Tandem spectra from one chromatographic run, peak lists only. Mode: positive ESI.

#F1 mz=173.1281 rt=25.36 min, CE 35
```text
74.9048;9
86.0601;10
113.0044;9
126.9745;19
128.9917;30
131.0003;24
131.8817;21
140.8797;8
145.1463;30
154.9378;100
```

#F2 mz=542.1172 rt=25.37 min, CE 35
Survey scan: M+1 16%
```text
233.0213;5
310.0823;10
321.0488;5
336.0106;6
337.9203;100
411.0284;4
412.1567;14
413.0925;71
524.1277;11
```

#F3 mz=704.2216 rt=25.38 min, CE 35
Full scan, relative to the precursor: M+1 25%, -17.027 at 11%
```text
219.0057;48
287.2515;44
328.9855;19
347.0706;43
364.2208;10
364.9922;100
450.6538;43
520.9356;44
633.2557;11
650.4031;10
```

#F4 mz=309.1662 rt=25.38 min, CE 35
```text
164.0489;4
224.0222;100
250.0575;5
291.0910;10
```

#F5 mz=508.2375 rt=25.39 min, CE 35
```text
147.0445;21
163.2115;3
179.0406;79
197.0111;83
214.9520;4
275.9413;4
379.2396;10
385.0016;6
444.1796;4
490.0980;100
```

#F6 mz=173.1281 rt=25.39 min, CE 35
```text
113.0298;13
117.0027;9
120.9548;12
126.9526;31
129.1202;29
131.0021;18
131.9826;30
145.1236;76
152.1502;12
155.0577;100
```

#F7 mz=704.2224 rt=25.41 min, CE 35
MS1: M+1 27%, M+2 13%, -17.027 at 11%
```text
219.1916;28
287.1260;22
329.1192;16
347.0504;26
364.8934;100
450.9611;11
504.4705;9
520.8614;40
667.8394;7
668.9520;6
```

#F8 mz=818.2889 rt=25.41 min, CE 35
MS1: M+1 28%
```text
268.9608;18
329.0367;11
347.1638;44
364.8228;98
365.4381;12
396.9189;10
418.3514;14
436.1428;100
496.4051;12
800.1437;67
```

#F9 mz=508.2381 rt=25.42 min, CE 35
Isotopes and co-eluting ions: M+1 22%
```text
147.0921;14
179.0935;55
197.0235;73
311.2036;3
340.9792;9
346.1051;11
354.9628;6
379.2291;8
490.0474;100
```

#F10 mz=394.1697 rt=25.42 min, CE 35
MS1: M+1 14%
```text
136.9539;10
179.0312;12
196.9863;100
231.9995;19
263.1640;11
280.7634;10
348.2122;10
358.4063;55
359.0981;11
376.1131;55
```

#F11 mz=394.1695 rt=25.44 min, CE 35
```text
131.9599;13
137.1677;12
178.8350;23
197.0567;100
231.9820;16
292.1971;10
340.6654;12
348.1621;12
376.1271;12
384.7041;14
```

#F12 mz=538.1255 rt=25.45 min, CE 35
```text
231.0264;7
306.0465;12
317.1796;4
334.0588;100
409.0228;85
520.1743;12
```

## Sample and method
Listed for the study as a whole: Petroselinum crispum, blank sample
Instrument: LTQ-FT (Thermo Fisher Scientific)
This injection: treatment: greenhouse grown, 34S labeled; cultivar: Paramount; tissue: shoot; organism: Petroselinum crispum
Project: LC-MS analysis of parsley
